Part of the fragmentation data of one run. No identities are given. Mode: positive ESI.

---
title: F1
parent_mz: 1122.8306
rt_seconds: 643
mz_array: [133.0866, 177.1124, 245.2270, 263.2372, 307.2636, 308.2667, 309.2736, 351.2896, 1120.7863, 1121.2896]
intensity_array: [10.8, 5.2, 6.0, 10.6, 100.0, 21.9, 4.3, 3.2, 9.0, 11.6]

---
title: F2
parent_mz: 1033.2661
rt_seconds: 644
mz_array: [89.0611, 133.0860, 177.1137, 245.2265, 263.2367, 307.2635, 308.2671, 309.2755, 351.2889, 1031.7096]
intensity_array: [4.5, 13.0, 6.2, 5.1, 8.0, 100.0, 20.8, 7.8, 2.6, 5.6]

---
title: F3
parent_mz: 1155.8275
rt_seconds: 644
mz_array: [89.0606, 133.0865, 177.1124, 195.1226, 239.1483, 245.2267, 263.2367, 283.1757, 307.2636, 308.2667]
intensity_array: [4.7, 16.4, 9.3, 4.6, 5.4, 4.4, 9.3, 5.7, 100.0, 21.0]

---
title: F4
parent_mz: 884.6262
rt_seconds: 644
mz_array: [133.0857, 165.0910, 177.1132, 245.2255, 263.2374, 307.2634, 308.2672, 309.2753, 833.4754, 884.6190]
intensity_array: [16.0, 12.4, 9.0, 7.7, 10.2, 100.0, 27.4, 6.1, 7.2, 26.5]

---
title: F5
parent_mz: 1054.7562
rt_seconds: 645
mz_array: [89.0605, 133.0869, 177.1128, 245.2267, 263.2368, 307.2636, 308.2668, 309.2750, 351.2907, 1054.7457]
intensity_array: [4.2, 9.8, 5.3, 6.6, 9.1, 100.0, 24.3, 6.8, 3.0, 18.6]

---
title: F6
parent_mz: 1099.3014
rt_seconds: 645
mz_array: [89.0607, 133.0863, 177.1128, 245.2266, 263.2376, 307.2635, 308.2669, 309.2722, 351.2875, 1097.7429]
intensity_array: [4.3, 11.6, 6.0, 5.6, 9.9, 100.0, 23.1, 3.6, 3.6, 4.6]

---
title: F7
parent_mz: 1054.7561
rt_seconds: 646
mz_array: [89.0601, 133.0860, 177.1116, 245.2271, 263.2374, 307.2635, 308.2668, 309.2760, 311.2938, 1054.7462]
intensity_array: [3.3, 10.7, 6.3, 5.1, 10.1, 100.0, 28.0, 6.2, 3.1, 18.6]

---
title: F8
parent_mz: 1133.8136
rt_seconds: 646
mz_array: [89.0609, 133.0866, 177.1125, 245.2265, 263.2370, 283.1765, 307.2633, 308.2667, 309.2729, 351.2877]
intensity_array: [3.2, 13.5, 7.5, 5.4, 10.4, 3.2, 100.0, 22.9, 4.0, 3.0]

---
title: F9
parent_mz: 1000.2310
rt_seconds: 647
mz_array: [89.0609, 133.0869, 177.1124, 245.2274, 263.2364, 307.2632, 308.2673, 309.2757, 311.2934, 996.6916]
intensity_array: [3.4, 10.1, 4.9, 5.7, 8.5, 100.0, 21.1, 7.4, 3.1, 3.5]

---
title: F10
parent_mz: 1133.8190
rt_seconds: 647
mz_array: [89.0607, 133.0866, 177.1122, 245.2262, 263.2374, 283.1756, 307.2631, 308.2667, 309.2735, 351.2896]
intensity_array: [3.9, 15.0, 8.2, 5.9, 10.4, 3.5, 100.0, 22.0, 4.3, 3.3]

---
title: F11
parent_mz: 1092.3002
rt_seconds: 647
mz_array: [89.0606, 133.0865, 177.1121, 195.1230, 221.1388, 245.2266, 263.2366, 307.2632, 308.2665, 309.2740]
intensity_array: [4.7, 16.1, 7.0, 3.0, 3.1, 5.1, 9.2, 100.0, 21.3, 4.3]

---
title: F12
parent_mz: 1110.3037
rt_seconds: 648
mz_array: [89.0605, 133.0862, 177.1129, 245.2262, 263.2374, 289.2531, 307.2633, 308.2668, 309.2733, 351.2897]
intensity_array: [3.4, 12.4, 6.2, 4.8, 9.0, 2.4, 100.0, 20.6, 4.2, 3.2]

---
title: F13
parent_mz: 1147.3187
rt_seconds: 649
mz_array: [133.0863, 177.1122, 245.2264, 263.2370, 307.2633, 308.2661, 351.2896, 1143.3021, 1143.7999, 1144.3032]
intensity_array: [11.6, 7.3, 5.2, 8.3, 100.0, 22.0, 4.7, 6.7, 8.7, 4.8]

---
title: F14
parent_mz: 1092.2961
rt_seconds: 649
mz_array: [89.0607, 133.0863, 177.1117, 245.2264, 263.2367, 283.1739, 289.2528, 307.2631, 308.2668, 309.2746]
intensity_array: [3.6, 15.2, 7.8, 5.3, 11.1, 2.6, 2.8, 100.0, 22.5, 5.6]

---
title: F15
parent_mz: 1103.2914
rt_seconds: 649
mz_array: [133.0860, 177.1117, 245.2249, 263.2363, 307.2629, 308.2668, 309.2736, 1099.2749, 1099.7772, 1100.2809]
intensity_array: [11.0, 6.3, 5.1, 10.6, 100.0, 23.4, 4.8, 7.0, 10.0, 4.8]

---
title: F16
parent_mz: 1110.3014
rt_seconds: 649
mz_array: [89.0609, 133.0861, 177.1134, 245.2265, 263.2376, 289.2527, 307.2632, 308.2669, 309.2744, 351.2878]
intensity_array: [3.5, 11.7, 7.5, 5.0, 9.5, 2.5, 100.0, 22.9, 3.7, 3.4]

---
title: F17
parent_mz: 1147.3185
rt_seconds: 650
mz_array: [133.0867, 177.1126, 245.2261, 263.2374, 307.2636, 308.2669, 309.2736, 1143.2996, 1143.8062, 1144.3043]
intensity_array: [11.7, 6.8, 4.9, 9.1, 100.0, 22.1, 4.9, 8.0, 10.6, 5.8]

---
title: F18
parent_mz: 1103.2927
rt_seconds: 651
mz_array: [133.0867, 177.1124, 245.2265, 263.2368, 307.2633, 308.2663, 309.2743, 1099.2751, 1099.7800, 1100.2795]
intensity_array: [9.7, 5.6, 5.9, 10.2, 100.0, 24.0, 3.7, 6.3, 9.1, 4.9]

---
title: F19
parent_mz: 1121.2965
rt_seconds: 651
mz_array: [89.0608, 133.0865, 177.1126, 245.2267, 263.2370, 307.2632, 308.2668, 309.2739, 351.2865, 1121.2904]
intensity_array: [3.7, 10.5, 5.2, 5.6, 11.3, 100.0, 20.8, 4.2, 2.8, 13.0]

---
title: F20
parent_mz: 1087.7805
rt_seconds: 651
mz_array: [89.0610, 133.0858, 177.1116, 195.1243, 245.2254, 263.2365, 307.2632, 308.2667, 351.2906, 1085.2374]
intensity_array: [3.5, 14.4, 8.0, 3.6, 5.5, 8.3, 100.0, 23.1, 3.6, 3.9]

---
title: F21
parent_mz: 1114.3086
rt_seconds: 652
mz_array: [89.0609, 133.0867, 177.1128, 245.2269, 263.2373, 289.2533, 307.2634, 308.2667, 309.2753, 351.2906]
intensity_array: [3.9, 12.1, 6.7, 5.0, 10.5, 2.5, 100.0, 22.3, 4.9, 2.9]

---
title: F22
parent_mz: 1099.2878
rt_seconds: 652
mz_array: [89.0606, 133.0861, 177.1132, 245.2260, 263.2374, 307.2633, 308.2668, 309.2757, 1097.7382, 1099.2767]
intensity_array: [3.4, 10.1, 6.6, 5.4, 10.1, 100.0, 20.7, 4.1, 3.2, 12.1]

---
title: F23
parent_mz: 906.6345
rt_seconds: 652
mz_array: [89.0613, 133.0867, 177.1131, 263.2367, 307.2634, 308.2664, 309.2786, 311.2930, 877.5013, 906.6338]
intensity_array: [5.9, 15.0, 8.7, 8.5, 100.0, 23.3, 6.1, 5.3, 5.8, 25.5]

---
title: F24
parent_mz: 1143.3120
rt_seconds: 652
mz_array: [133.0863, 177.1121, 239.1494, 245.2274, 263.2377, 283.1755, 307.2632, 308.2666, 351.2893, 1143.3016]
intensity_array: [13.7, 8.1, 4.0, 4.7, 8.7, 4.2, 100.0, 18.9, 3.5, 17.6]

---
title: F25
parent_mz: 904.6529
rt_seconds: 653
mz_array: [89.0611, 133.0855, 165.0918, 177.1115, 245.2249, 263.2378, 307.2630, 308.2676, 309.2737, 877.4960]
intensity_array: [3.5, 12.0, 5.5, 4.9, 4.8, 8.2, 100.0, 19.8, 6.2, 5.0]

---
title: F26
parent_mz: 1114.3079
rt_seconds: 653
mz_array: [89.0610, 133.0861, 177.1119, 245.2263, 263.2369, 307.2636, 308.2665, 309.2715, 325.2745, 351.2894]
intensity_array: [4.3, 12.9, 7.8, 5.6, 9.5, 100.0, 22.1, 4.2, 2.3, 3.2]

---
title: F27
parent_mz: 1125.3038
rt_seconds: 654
mz_array: [133.0863, 177.1127, 245.2269, 263.2361, 307.2634, 308.2670, 309.2746, 1121.2921, 1121.7930, 1122.2959]
intensity_array: [10.0, 6.8, 5.7, 11.1, 100.0, 23.5, 4.9, 9.4, 10.9, 6.1]

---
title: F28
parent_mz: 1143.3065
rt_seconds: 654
mz_array: [89.0607, 133.0858, 177.1120, 245.2254, 263.2366, 307.2633, 308.2669, 309.2756, 1141.7755, 1143.3035]
intensity_array: [4.9, 13.4, 7.2, 4.5, 9.0, 100.0, 18.6, 4.8, 4.4, 20.3]

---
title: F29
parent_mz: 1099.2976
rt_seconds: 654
mz_array: [89.0608, 133.0867, 177.1133, 245.2265, 263.2373, 264.2394, 307.2634, 308.2670, 309.2753, 1097.7422]
intensity_array: [2.7, 8.3, 5.2, 5.1, 10.3, 2.0, 100.0, 20.7, 4.5, 2.2]

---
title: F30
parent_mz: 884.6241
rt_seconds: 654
mz_array: [133.0859, 165.0917, 177.1130, 245.2269, 263.2364, 307.2633, 308.2682, 309.2754, 833.4717, 884.6183]
intensity_array: [12.9, 13.2, 9.6, 6.6, 11.8, 100.0, 21.8, 6.5, 7.3, 28.1]

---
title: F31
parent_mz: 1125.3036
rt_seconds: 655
mz_array: [133.0867, 177.1115, 245.2267, 263.2369, 307.2635, 308.2660, 309.2752, 1121.2888, 1121.7933, 1122.2900]
intensity_array: [11.3, 5.4, 6.2, 12.3, 100.0, 23.0, 4.7, 7.6, 10.9, 5.7]

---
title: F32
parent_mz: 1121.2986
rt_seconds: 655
mz_array: [89.0612, 133.0864, 177.1129, 245.2282, 263.2371, 307.2632, 308.2658, 309.2735, 351.2885, 1121.2870]
intensity_array: [2.8, 11.1, 5.9, 5.7, 12.3, 100.0, 20.0, 4.2, 3.7, 14.5]

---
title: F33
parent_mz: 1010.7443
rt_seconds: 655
mz_array: [89.0601, 133.0867, 177.1111, 245.2277, 263.2368, 307.2635, 308.2660, 309.2763, 310.2839, 311.2947]
intensity_array: [4.0, 13.5, 4.0, 5.4, 8.6, 100.0, 18.3, 6.9, 2.6, 5.3]

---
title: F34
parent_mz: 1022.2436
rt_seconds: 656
mz_array: [89.0609, 133.0864, 177.1105, 245.2262, 263.2374, 307.2632, 308.2664, 309.2773, 1018.7073, 1019.2108]
intensity_array: [3.8, 11.1, 5.8, 7.0, 10.4, 100.0, 18.2, 7.4, 6.2, 5.0]

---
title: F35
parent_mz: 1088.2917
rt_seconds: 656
mz_array: [89.0607, 133.0857, 177.1117, 245.2248, 263.2371, 289.2534, 307.2632, 308.2657, 309.2743, 351.2903]
intensity_array: [2.6, 11.6, 7.1, 4.7, 9.2, 2.5, 100.0, 19.1, 4.5, 3.2]

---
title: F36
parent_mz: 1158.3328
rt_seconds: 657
mz_array: [89.0601, 133.0862, 177.1126, 195.1239, 245.2247, 263.2376, 307.2633, 308.2674, 309.2730, 351.2891]
intensity_array: [4.4, 16.0, 7.3, 3.6, 3.7, 7.7, 100.0, 20.6, 3.8, 2.8]

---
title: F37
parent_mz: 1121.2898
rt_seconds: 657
mz_array: [133.0867, 177.1116, 239.1481, 245.2270, 263.2375, 307.2632, 308.2665, 309.2736, 351.2896, 1121.2913]
intensity_array: [10.5, 5.6, 3.2, 4.3, 10.1, 100.0, 20.1, 3.4, 3.9, 16.2]

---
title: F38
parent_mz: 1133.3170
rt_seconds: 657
mz_array: [133.0867, 177.1119, 195.1219, 239.1487, 245.2257, 263.2381, 283.1757, 307.2632, 308.2665, 309.2755]
intensity_array: [14.4, 9.6, 5.7, 6.5, 5.1, 7.9, 7.4, 100.0, 20.0, 4.6]

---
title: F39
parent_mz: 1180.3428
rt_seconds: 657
mz_array: [89.0606, 133.0862, 177.1128, 245.2276, 263.2377, 289.2539, 307.2630, 308.2663, 309.2728, 351.2869]
intensity_array: [3.5, 15.7, 6.8, 3.9, 6.7, 3.4, 100.0, 22.4, 4.1, 3.0]

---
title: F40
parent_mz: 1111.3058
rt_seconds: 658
mz_array: [89.0603, 133.0862, 177.1125, 245.2268, 263.2368, 307.2635, 308.2662, 309.2744, 333.2804, 351.2904]
intensity_array: [3.1, 10.2, 5.9, 5.6, 10.7, 100.0, 20.6, 4.6, 2.5, 3.4]

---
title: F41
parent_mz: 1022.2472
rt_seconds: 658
mz_array: [89.0596, 133.0870, 177.1111, 245.2273, 263.2370, 307.2631, 308.2663, 309.2732, 1018.7056, 1019.2151]
intensity_array: [3.8, 11.7, 3.8, 6.0, 10.7, 100.0, 18.3, 5.7, 5.9, 3.8]

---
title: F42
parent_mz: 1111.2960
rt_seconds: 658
mz_array: [89.0608, 133.0867, 177.1125, 221.1389, 245.2264, 263.2376, 307.2631, 308.2664, 309.2744, 351.2903]
intensity_array: [3.1, 10.9, 6.9, 2.8, 6.3, 10.6, 100.0, 19.8, 2.7, 3.4]

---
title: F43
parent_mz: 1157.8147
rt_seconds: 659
mz_array: [133.0867, 177.1117, 195.1228, 239.1492, 245.2267, 263.2380, 307.2632, 308.2658, 309.2743, 1157.8081]
intensity_array: [13.0, 9.7, 3.9, 3.4, 7.5, 11.3, 100.0, 24.2, 5.6, 15.6]

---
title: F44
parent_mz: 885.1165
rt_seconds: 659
mz_array: [133.0863, 165.0911, 177.1118, 245.2265, 263.2368, 307.2630, 308.2665, 309.2728, 833.4688, 885.1223]
intensity_array: [14.0, 15.8, 4.5, 9.8, 10.2, 100.0, 23.1, 5.4, 7.4, 36.0]

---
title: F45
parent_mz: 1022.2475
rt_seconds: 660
mz_array: [89.0599, 133.0868, 177.1119, 245.2271, 263.2367, 307.2630, 308.2673, 309.2745, 1018.7044, 1019.2178]
intensity_array: [3.4, 11.3, 5.2, 6.4, 11.1, 100.0, 20.1, 7.1, 5.6, 3.3]

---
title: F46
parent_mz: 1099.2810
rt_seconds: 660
mz_array: [133.0862, 177.1116, 245.2264, 263.2375, 289.2521, 307.2632, 308.2672, 309.2737, 351.2893, 1099.2795]
intensity_array: [8.2, 5.8, 6.6, 10.9, 2.9, 100.0, 20.6, 4.0, 3.2, 18.3]

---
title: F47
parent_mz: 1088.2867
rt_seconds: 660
mz_array: [133.0860, 177.1121, 245.2267, 263.2377, 289.2520, 307.2632, 308.2672, 309.2744, 333.2825, 351.2894]
intensity_array: [11.4, 5.3, 4.7, 11.5, 2.5, 100.0, 21.1, 4.1, 2.5, 2.9]

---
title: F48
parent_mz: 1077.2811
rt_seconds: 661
mz_array: [89.0613, 133.0861, 177.1128, 245.2254, 263.2380, 289.2538, 307.2631, 308.2660, 309.2758, 1075.7422]
intensity_array: [3.5, 10.5, 5.4, 5.7, 10.0, 2.5, 100.0, 21.6, 4.4, 3.8]

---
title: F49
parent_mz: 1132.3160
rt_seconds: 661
mz_array: [89.0613, 133.0863, 177.1118, 195.1230, 239.1481, 245.2278, 263.2356, 283.1749, 307.2635, 308.2668]
intensity_array: [6.1, 17.4, 7.1, 5.8, 5.7, 5.2, 8.5, 6.5, 100.0, 23.7]

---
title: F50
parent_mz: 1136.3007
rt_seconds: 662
mz_array: [133.0865, 177.1120, 195.1226, 239.1475, 245.2265, 263.2370, 283.1740, 307.2633, 308.2670, 1136.2963]
intensity_array: [15.2, 8.9, 5.9, 6.1, 5.9, 8.8, 5.7, 100.0, 22.0, 35.1]

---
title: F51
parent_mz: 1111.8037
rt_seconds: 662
mz_array: [89.0608, 133.0863, 177.1125, 245.2263, 263.2364, 289.2537, 307.2632, 308.2666, 309.2726, 351.2914]
intensity_array: [3.0, 10.6, 6.1, 6.0, 12.1, 3.0, 100.0, 20.6, 4.1, 3.4]

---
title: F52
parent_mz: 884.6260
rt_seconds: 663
mz_array: [133.0861, 165.0908, 177.1120, 245.2275, 263.2379, 307.2640, 308.2678, 311.2965, 833.4703, 884.6180]
intensity_array: [9.7, 16.4, 6.3, 7.3, 12.7, 100.0, 22.8, 5.3, 5.8, 43.9]

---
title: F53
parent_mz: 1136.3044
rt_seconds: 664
mz_array: [89.0611, 133.0871, 177.1127, 239.1485, 245.2274, 263.2367, 283.1763, 307.2635, 308.2672, 1136.2960]
intensity_array: [5.6, 17.2, 8.8, 5.8, 5.6, 8.2, 5.4, 100.0, 23.0, 30.8]

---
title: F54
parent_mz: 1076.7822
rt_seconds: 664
mz_array: [89.0613, 133.0863, 177.1132, 245.2264, 263.2371, 264.2388, 307.2635, 308.2669, 309.2720, 351.2887]
intensity_array: [3.0, 11.3, 6.5, 5.1, 8.2, 2.8, 100.0, 21.8, 4.1, 3.5]

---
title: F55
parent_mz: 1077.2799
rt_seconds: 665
mz_array: [89.0610, 133.0869, 177.1125, 245.2272, 263.2385, 307.2633, 308.2665, 309.2744, 333.2794, 1077.2655]
intensity_array: [4.6, 11.0, 5.1, 6.0, 10.4, 100.0, 20.4, 4.4, 3.9, 20.2]

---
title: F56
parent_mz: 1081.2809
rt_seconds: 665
mz_array: [133.0868, 177.1125, 245.2274, 263.2365, 307.2631, 308.2667, 309.2748, 1077.2661, 1077.7657, 1078.2709]
intensity_array: [9.4, 5.4, 4.6, 10.6, 100.0, 20.6, 5.0, 9.9, 12.0, 7.5]

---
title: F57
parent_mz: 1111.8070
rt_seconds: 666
mz_array: [89.0598, 133.0865, 177.1122, 239.1488, 245.2276, 263.2366, 307.2635, 308.2661, 309.2726, 351.2896]
intensity_array: [3.8, 12.9, 6.3, 3.5, 5.1, 11.5, 100.0, 23.1, 4.8, 3.6]

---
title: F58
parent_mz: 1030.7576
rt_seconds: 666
mz_array: [89.0609, 133.0859, 177.1127, 245.2259, 263.2375, 307.2636, 308.2667, 309.2723, 311.2953, 351.2897]
intensity_array: [3.0, 9.7, 4.4, 7.1, 10.7, 100.0, 18.6, 6.3, 2.6, 3.7]

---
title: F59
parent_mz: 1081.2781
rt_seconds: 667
mz_array: [133.0863, 177.1119, 245.2280, 263.2365, 307.2628, 308.2667, 351.2881, 1077.2671, 1077.7672, 1078.2639]
intensity_array: [8.2, 5.8, 6.5, 11.1, 100.0, 23.7, 3.8, 8.9, 13.8, 8.3]

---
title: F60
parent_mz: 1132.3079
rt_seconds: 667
mz_array: [89.0608, 133.0866, 177.1133, 195.1232, 239.1484, 263.2359, 283.1740, 307.2636, 308.2670, 1130.2925]
intensity_array: [6.7, 16.4, 6.6, 5.2, 6.4, 7.6, 8.0, 100.0, 22.1, 5.3]

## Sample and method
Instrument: maXis
Run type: blank
Method: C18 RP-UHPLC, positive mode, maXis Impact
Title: GFOP - Food - Plate8 normalLQ
MassIVE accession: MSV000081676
